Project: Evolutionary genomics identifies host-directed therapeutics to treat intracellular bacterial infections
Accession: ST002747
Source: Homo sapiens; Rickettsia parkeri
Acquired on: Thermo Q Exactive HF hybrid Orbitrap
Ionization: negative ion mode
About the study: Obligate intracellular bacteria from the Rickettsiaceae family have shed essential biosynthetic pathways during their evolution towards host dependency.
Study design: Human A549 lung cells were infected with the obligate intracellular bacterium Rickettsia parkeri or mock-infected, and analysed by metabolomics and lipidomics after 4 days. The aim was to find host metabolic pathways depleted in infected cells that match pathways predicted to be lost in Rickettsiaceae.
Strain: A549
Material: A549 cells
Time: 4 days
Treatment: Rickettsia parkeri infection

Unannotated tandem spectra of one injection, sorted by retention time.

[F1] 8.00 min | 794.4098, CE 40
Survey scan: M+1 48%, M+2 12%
Peak               MZ                 RelativeIntensity
1                  59.0125            100

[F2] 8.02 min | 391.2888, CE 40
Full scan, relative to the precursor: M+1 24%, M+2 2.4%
Peak               MZ                 RelativeIntensity
1                  59.0126            100

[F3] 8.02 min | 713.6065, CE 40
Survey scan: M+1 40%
Peak               MZ                 RelativeIntensity
1                  61.9870            100

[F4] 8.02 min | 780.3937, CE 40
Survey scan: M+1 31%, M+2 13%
Peak               MZ                 RelativeIntensity
1                  61.9870            100
2                  72.9915            8
3                  115.9194           26
4                  158.9745           11
5                  201.1958           7
6                  209.0434           8
7                  243.2153           8
8                  268.9923           8
9                  301.7831           32
10                 437.7501           8
11                 437.8138           10
12                 702.5585           9
13                 736.0757           9

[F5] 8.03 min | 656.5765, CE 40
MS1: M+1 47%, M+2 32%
Peak               MZ                 RelativeIntensity
1                  61.8952            76
2                  157.0255           97
3                  243.7985           93
4                  358.0394           88
5                  479.4832           100

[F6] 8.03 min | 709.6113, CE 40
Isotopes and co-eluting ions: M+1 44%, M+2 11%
Peak               MZ                 RelativeIntensity
1                  61.9870            100

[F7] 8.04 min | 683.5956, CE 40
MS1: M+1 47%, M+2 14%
Peak               MZ                 RelativeIntensity
1                  61.9871            100

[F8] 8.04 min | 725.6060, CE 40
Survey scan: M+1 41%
Peak               MZ                 RelativeIntensity
1                  61.9870            100
2                  301.7776           6

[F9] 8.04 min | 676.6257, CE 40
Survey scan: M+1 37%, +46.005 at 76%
Peak               MZ                 RelativeIntensity
1                  61.9873            100
2                  119.0420           21
3                  162.2108           21
4                  301.7990           40
5                  608.9088           23
6                  676.6293           59

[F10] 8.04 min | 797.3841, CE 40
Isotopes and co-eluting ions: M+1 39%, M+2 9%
Peak               MZ                 RelativeIntensity
1                  61.9871            100

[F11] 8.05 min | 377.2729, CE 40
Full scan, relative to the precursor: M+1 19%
Peak               MZ                 RelativeIntensity
1                  97.8724            27
2                  107.6201           29
3                  192.6866           29
4                  301.7932           100

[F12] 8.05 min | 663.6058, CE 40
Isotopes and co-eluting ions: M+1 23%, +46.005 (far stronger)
Peak               MZ                 RelativeIntensity
1                  59.9383            25
2                  95.0446            26
3                  241.0463           30
4                  301.7680           53
5                  301.8096           100
6                  364.3570           42
7                  474.9943           32
8                  620.5964           72
